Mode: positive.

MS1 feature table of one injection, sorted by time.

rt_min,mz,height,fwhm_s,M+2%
13.78,223.990,2.6e1,6,-
13.78,156.992,1.5e1,7,-
13.78,336.346,6.1e0,4,-
13.79,145.955,2.4e1,9,-
13.79,158.962,2.0e1,5,-
13.79,465.280,1.3e1,5,-
13.79,224.989,5.1e0,4,-
13.79,153.989,4.4e0,5,-
13.79,270.896,4.1e0,5,-
13.79,591.566,3.0e0,4,-
13.79,578.556,2.0e0,6,-
13.80,284.915,2.2e1,3,-
13.80,313.909,1.2e1,6,-
13.80,140.464,3.0e0,3,-
13.81,101.071,1.8e1,12,-
13.81,658.524,1.0e1,5,-
13.81,451.388,3.0e0,7,-
13.82,113.965,1.7e1,7,-
13.82,244.895,1.2e1,3,-
13.82,125.973,9.1e0,8,-
13.82,102.088,4.4e0,5,-
13.83,274.874,7.9e0,3,-
13.83,452.399,6.1e0,6,-
13.83,138.978,1.2e1,4,-
13.83,109.972,3.0e0,7,-
13.84,115.968,2.8e1,7,-
13.84,140.948,8.1e0,4,-
13.86,394.362,4.1e0,4,-
13.86,103.961,4.1e0,4,-
13.87,186.981,3.5e1,10,-
13.87,145.958,2.9e1,17,-
13.87,101.962,6.1e0,5,-
13.88,115.966,2.9e1,6,-
13.88,241.887,2.7e1,4,-
13.88,337.279,5.1e0,4,-
13.89,154.979,1.4e1,4,-
13.89,114.017,1.2e1,8,-
13.89,111.977,1.0e1,5,-
13.89,354.922,7.1e0,5,-
13.89,674.643,3.0e0,4,-
13.89,245.881,1.7e1,4,-
13.89,570.473,1.0e1,3,-
13.90,102.093,4.1e0,4,-
13.90,659.507,3.0e0,6,-
13.91,142.995,1.8e1,3,-
13.91,101.011,1.4e1,12,-
13.91,752.523,7.1e0,7,-
13.91,497.458,3.0e0,5,-
13.91,409.811,3.0e0,6,-
13.91,100.407,2.0e0,5,-
13.92,178.991,5.1e0,6,-
13.93,531.385,8.1e0,3,-
13.93,102.506,7.1e0,4,-
13.93,195.995,7.1e0,6,-
13.93,466.442,6.1e0,5,-
13.93,109.526,3.0e0,2,-
13.94,186.976,3.1e1,5,-
13.94,614.477,1.4e1,8,-
13.94,100.959,8.1e0,6,-
13.94,111.935,4.1e0,2,-
13.95,113.968,2.1e1,16,-
13.95,149.989,2.0e0,3,-
13.96,245.887,2.3e1,10,-
13.96,223.995,2.1e1,3,-
13.97,144.983,1.5e1,3,-
13.97,454.435,3.0e0,4,-
13.98,158.964,2.5e1,12,-
13.99,138.979,1.4e1,5,-
13.99,114.015,9.1e0,3,-
14.00,100.014,2.1e1,9,-
14.00,128.953,9.1e0,4,-
14.00,285.913,8.0e0,3,-
14.00,102.126,7.1e0,3,-
14.00,225.000,3.0e0,4,-
14.01,371.099,2.1e1,4,-
14.01,146.988,1.2e1,3,-
14.01,180.966,3.0e0,4,-
14.02,110.020,2.3e1,4,-
14.02,286.906,1.2e1,4,-
14.02,281.057,1.0e1,5,-
14.02,354.945,4.1e0,5,-
14.03,485.117,3.2e1,5,-
14.03,297.090,1.6e1,4,-
14.03,526.428,1.2e1,6,-
14.05,115.964,2.3e1,4,-
14.05,112.518,3.4e1,47,-
14.05,446.127,2.3e1,5,-
14.05,486.118,1.8e1,6,-
14.05,508.185,1.7e1,5,-
14.05,111.973,8.4e0,3,-
14.06,496.179,1.0e1,5,-
14.06,160.977,9.1e0,5,-
14.06,110.955,6.1e0,4,-
14.07,715.190,5.1e0,4,-
14.09,110.019,2.5e1,26,-
14.10,110.520,3.0e0,3,-
14.11,223.989,2.1e1,6,-
14.11,182.191,6.1e0,3,-
14.11,159.976,6.1e0,3,-
14.12,142.994,1.5e1,3,-
14.12,751.526,1.1e1,6,-
14.12,295.885,7.1e0,3,-
14.12,195.994,5.1e0,3,-
14.13,183.960,9.1e0,6,-
14.14,223.994,2.6e1,6,-
14.14,101.073,2.2e1,9,-
14.14,531.412,1.0e1,6,-
14.14,114.013,1.0e1,10,-
14.16,141.985,3.2e1,3,-
14.16,138.977,1.2e1,8,-
14.16,102.032,3.0e0,3,-
14.17,539.201,1.8e1,4,-
14.18,102.129,9.1e0,7,-
14.19,571.475,5.1e0,4,-
14.21,284.915,2.6e1,14,-
14.21,466.436,1.2e1,5,-
14.21,658.509,9.1e0,4,-
14.22,165.992,1.9e1,14,-
14.22,564.544,7.1e0,6,-
14.22,160.985,5.1e0,3,-
14.22,112.519,3.3e1,8,-
14.22,399.319,1.2e1,5,-
14.23,186.982,2.9e1,4,-
14.23,539.187,2.6e1,6,-
14.23,245.891,2.1e1,6,-
14.23,145.957,1.9e1,7,-
14.24,466.258,2.1e1,5,-
14.24,354.933,5.4e0,3,-
14.24,188.978,4.1e0,4,-
14.24,109.516,4.1e0,5,-
14.25,101.505,1.4e1,6,-
14.26,115.964,2.2e1,4,-
14.26,101.070,1.4e1,6,-
14.26,101.016,6.1e0,4,-
14.26,440.412,4.1e0,5,-
14.27,241.893,2.8e1,4,-
14.27,142.990,2.2e1,11,-
14.27,137.971,8.5e0,5,-
14.27,438.393,8.1e0,6,-
14.27,269.104,3.0e0,3,-
14.27,311.260,2.6e1,5,-
14.27,153.968,7.7e0,3,-
14.27,596.624,6.1e0,3,-
14.28,141.987,3.5e1,6,-
14.28,125.973,8.1e0,8,-
14.29,223.993,2.7e1,7,-
14.29,101.509,1.1e1,16,-
14.31,270.098,1.9e1,6,-
14.31,102.508,5.1e0,7,-
14.32,167.992,6.1e0,5,-
14.32,638.647,4.1e0,4,-
14.33,100.958,8.1e0,6,-
14.33,102.089,5.1e0,4,-
14.33,115.968,3.1e1,19,-
14.33,795.562,8.1e0,3,-
14.34,138.983,1.4e1,4,-
14.34,616.594,7.1e0,5,-
14.35,145.960,2.6e1,8,-
14.35,539.187,2.2e1,5,-
14.35,483.301,7.1e0,4,-
14.36,443.338,1.6e1,6,-
14.36,140.963,1.4e1,4,-
14.36,578.575,6.1e0,5,-
14.36,619.452,5.1e0,6,-
14.37,144.983,1.8e1,4,-
14.38,124.960,5.1e0,6,-
14.39,142.993,2.3e1,7,-
14.39,566.540,6.1e0,3,-
14.40,290.607,1.0e1,2,-
14.40,592.582,6.1e0,5,-
14.41,505.265,1.5e1,4,-
14.41,270.099,1.4e1,4,-
14.41,453.779,9.1e0,8,-
14.41,109.520,4.8e0,7,-
14.41,488.347,4.1e0,4,-
14.42,448.260,1.6e1,9,-
14.42,271.099,1.1e1,6,-
14.43,113.966,1.7e1,17,-
14.43,302.983,1.2e1,6,-
14.43,639.170,1.1e1,3,-
14.45,314.278,1.1e1,5,-
14.47,186.978,3.6e1,5,-
14.47,182.189,6.1e0,12,-
14.47,487.339,5.1e0,5,-
14.48,114.014,1.3e1,7,-
14.48,102.130,1.1e1,9,-
14.49,154.971,6.9e0,5,-
14.49,141.960,2.1e1,5,-
14.49,244.889,1.2e1,4,-
14.49,566.562,1.1e1,4,-
14.49,125.971,8.8e0,4,-
14.49,634.644,8.1e0,2,-
14.50,127.969,5.1e0,5,-
14.50,457.322,4.1e0,6,-
14.51,137.970,1.1e1,4,-
14.51,492.448,9.1e0,4,-
14.51,452.401,6.8e0,2,-
14.52,186.986,3.6e1,5,-
14.52,530.471,7.1e0,4,-
14.52,159.972,4.1e0,4,-
14.53,539.196,2.4e1,11,-
14.53,101.010,1.4e1,10,-
14.54,145.957,2.2e1,6,-
14.54,468.450,1.3e1,4,-
14.54,507.263,1.2e1,6,-
14.54,751.534,5.1e0,4,-
14.54,100.953,4.1e0,3,-
14.56,158.967,1.6e1,5,-
14.56,594.601,8.9e0,6,-
14.56,521.498,3.0e0,5,-
14.57,141.953,1.3e1,4,-
14.57,313.917,1.3e1,3,-
14.57,101.007,1.1e1,3,-
14.58,101.071,2.2e1,6,-
14.59,622.631,7.1e0,8,-
14.61,539.199,2.3e1,7,-
14.61,113.966,1.1e1,8,-
14.62,448.264,1.9e1,6,-
14.62,646.614,8.1e0,4,-
14.63,492.457,1.0e1,7,-
14.63,112.335,3.0e0,4,-
14.64,101.075,2.2e1,5,-
14.64,115.964,2.2e1,3,-
14.64,142.994,2.0e1,9,-
14.64,506.477,1.3e1,2,-
14.65,284.915,3.3e1,13,-
14.65,145.956,2.4e1,8,-
14.65,311.259,2.1e1,7,-
14.65,144.985,1.4e1,4,-
14.65,639.326,1.2e1,5,-
14.65,223.992,3.1e1,6,-
14.65,609.630,6.1e0,4,-
14.65,481.465,5.1e0,3,-
14.66,158.962,1.8e1,5,-
14.66,507.279,1.4e1,5,-
14.66,100.956,1.1e1,5,-
14.66,492.442,9.1e0,4,-
14.66,536.533,8.1e0,4,-
14.66,285.907,6.1e0,3,-
14.67,112.518,3.5e1,22,-
14.67,636.652,9.1e0,6,-
14.67,562.543,8.1e0,7,-
14.67,634.620,7.1e0,6,-
14.67,560.516,5.1e0,7,-
14.67,124.963,5.1e0,5,-
14.68,115.966,2.1e1,4,-
14.68,448.287,1.3e1,6,-
14.68,167.989,5.1e0,3,-
14.69,314.284,1.0e1,4,-
14.69,140.957,6.4e0,4,-
14.70,101.071,2.0e1,4,-
14.70,101.507,1.6e1,12,-
14.71,524.510,9.2e0,3,-
14.71,538.549,8.4e0,4,-
14.71,172.986,8.1e0,4,-
14.71,109.518,4.1e0,6,-
14.71,313.281,3.5e1,3,-
14.71,644.610,9.1e0,2,-
14.71,658.640,8.1e0,4,-
14.71,674.668,5.1e0,4,-
14.72,478.444,1.2e1,4,-
14.72,101.014,1.1e1,8,-
14.73,636.661,1.0e1,2,-
14.73,285.913,9.1e0,7,-
14.73,536.523,9.1e0,3,-
14.73,291.888,7.1e0,3,-
14.73,203.000,3.0e0,4,-
14.74,144.985,1.9e1,4,-
14.74,632.610,1.0e1,5,-
14.74,101.967,8.3e0,4,-
14.75,125.969,5.4e0,8,-
14.76,653.664,3.0e0,4,-
14.76,546.495,1.1e1,6,-
14.76,542.586,8.9e0,4,-
14.77,448.269,1.3e1,3,-
14.78,577.550,6.1e0,3,-
14.78,110.972,4.1e0,5,-
14.79,520.493,1.4e1,6,-
14.79,648.653,1.2e1,5,-
14.79,715.190,9.1e0,4,-
14.79,215.896,4.1e0,5,-
14.80,633.596,6.1e0,4,-
14.80,167.985,4.1e0,4,-
14.81,524.523,1.2e1,3,-
14.81,146.991,9.1e0,3,-
14.81,188.974,8.1e0,4,-
14.81,565.545,7.7e0,9,-
14.81,111.768,4.1e0,2,-
14.82,270.101,1.8e1,11,-
14.82,311.266,1.3e1,4,-
14.82,482.462,1.3e1,6,-
14.82,582.595,1.2e1,7,-
14.82,156.986,1.1e1,4,-
14.82,659.303,6.1e0,4,-
14.82,685.120,6.1e0,4,-
14.82,567.570,5.1e0,5,-
14.83,117.964,1.6e1,5,-
14.83,638.311,1.2e1,6,-
14.83,391.837,4.1e0,5,-
14.84,573.494,3.0e0,4,-
14.85,165.990,1.7e1,3,-
14.86,223.994,3.3e1,6,-
14.86,534.501,1.2e1,5,-
14.86,311.259,1.1e1,5,-
14.86,598.517,5.1e0,3,-
14.86,112.201,4.1e0,4,-
14.87,465.269,3.2e1,3,-
14.87,572.499,8.1e0,3,-
14.87,112.113,7.3e0,4,-
14.87,153.956,8.1e0,3,-
14.88,286.915,2.3e1,9,-
14.88,494.477,1.4e1,12,-
14.88,102.128,1.3e1,8,-
14.88,114.019,1.3e1,13,-
14.89,313.274,3.4e1,10,-
14.89,552.544,2.1e1,4,-
14.89,156.991,1.4e1,6,-
14.89,648.635,1.3e1,4,-
14.89,662.653,1.1e1,3,-
14.89,154.969,1.1e1,4,-
14.89,525.523,9.1e0,3,-
14.89,684.649,6.1e0,5,-
14.89,480.470,6.1e0,5,-
14.89,404.816,4.1e0,4,-
14.91,241.886,2.2e1,8,-
14.91,101.509,1.9e1,6,-
14.93,546.496,1.3e1,4,-
14.93,100.958,1.2e1,3,-
14.93,536.519,1.5e1,7,-
14.93,285.910,1.1e1,4,-
14.94,142.991,3.4e1,7,-
14.94,114.014,1.7e1,8,-
14.94,575.547,1.1e1,3,-
14.94,215.890,8.1e0,6,-
14.94,124.097,4.1e0,5,-
14.95,716.205,6.1e0,4,-
14.96,639.175,1.2e1,6,-
14.97,554.570,1.3e1,6,-
14.97,648.663,1.1e1,5,-
14.97,714.685,1.0e1,2,-
14.97,149.023,8.1e0,4,-
14.98,100.963,1.8e1,4,-
14.98,616.591,1.3e1,6,-
14.98,258.920,1.2e1,4,-
14.98,631.598,8.3e0,3,-
14.98,338.344,2.1e1,7,-
14.98,534.506,1.6e1,6,-
14.98,102.131,1.2e1,6,-
14.98,178.992,9.8e0,5,-
14.98,649.649,8.1e0,8,-
14.98,302.978,7.7e0,6,-
14.99,524.524,1.9e1,4,-
14.99,146.979,1.6e1,4,-
14.99,354.940,7.1e0,3,-
15.00,241.892,2.8e1,5,-
15.00,522.504,2.5e1,5,-
15.00,114.019,2.2e1,7,-
15.00,453.791,2.0e1,4,-
15.00,508.481,2.0e1,8,-
15.00,507.260,1.7e1,5,-
15.00,521.488,7.1e0,5,-
15.01,286.913,2.6e1,6,-
15.01,185.988,1.7e1,5,-
15.01,111.907,7.1e0,5,-
15.04,256.922,2.9e1,3,-
15.04,535.515,1.1e1,5,-
15.04,125.975,9.9e0,7,-
15.04,124.968,9.4e0,5,-
15.04,637.646,9.3e0,8,-
15.04,648.638,1.3e1,5,-
15.04,551.526,9.1e0,5,-
15.04,111.281,8.7e0,3,-
15.05,566.562,2.6e1,9,-
15.05,286.903,2.5e1,5,-
15.05,608.614,1.6e1,5,-
15.05,156.986,1.4e1,3,-
15.05,140.952,1.3e1,4,-
15.05,579.561,8.2e0,5,-
15.06,496.479,2.2e1,6,-
15.07,113.968,2.1e1,2,-
15.07,271.249,1.3e1,3,-
15.07,470.480,1.1e1,4,-
15.07,149.946,7.1e0,3,-
15.08,539.192,7.1e0,5,-
15.09,313.910,2.1e1,4,-
15.09,302.900,1.9e1,5,-
15.09,287.908,9.2e0,4,-
15.09,137.964,1.5e1,8,-
15.09,547.509,1.5e1,3,-
15.09,113.520,1.2e1,14,-
15.09,101.964,1.2e1,8,-
15.09,498.513,1.0e1,4,-
15.09,110.518,6.1e0,4,-
15.10,508.491,2.5e1,5,-
15.10,550.540,2.4e1,3,-
15.10,524.517,2.0e1,3,-
15.10,494.479,1.9e1,3,-
15.10,660.635,1.4e1,8,-
15.10,111.910,1.2e1,5,-
15.10,465.262,9.1e0,4,-
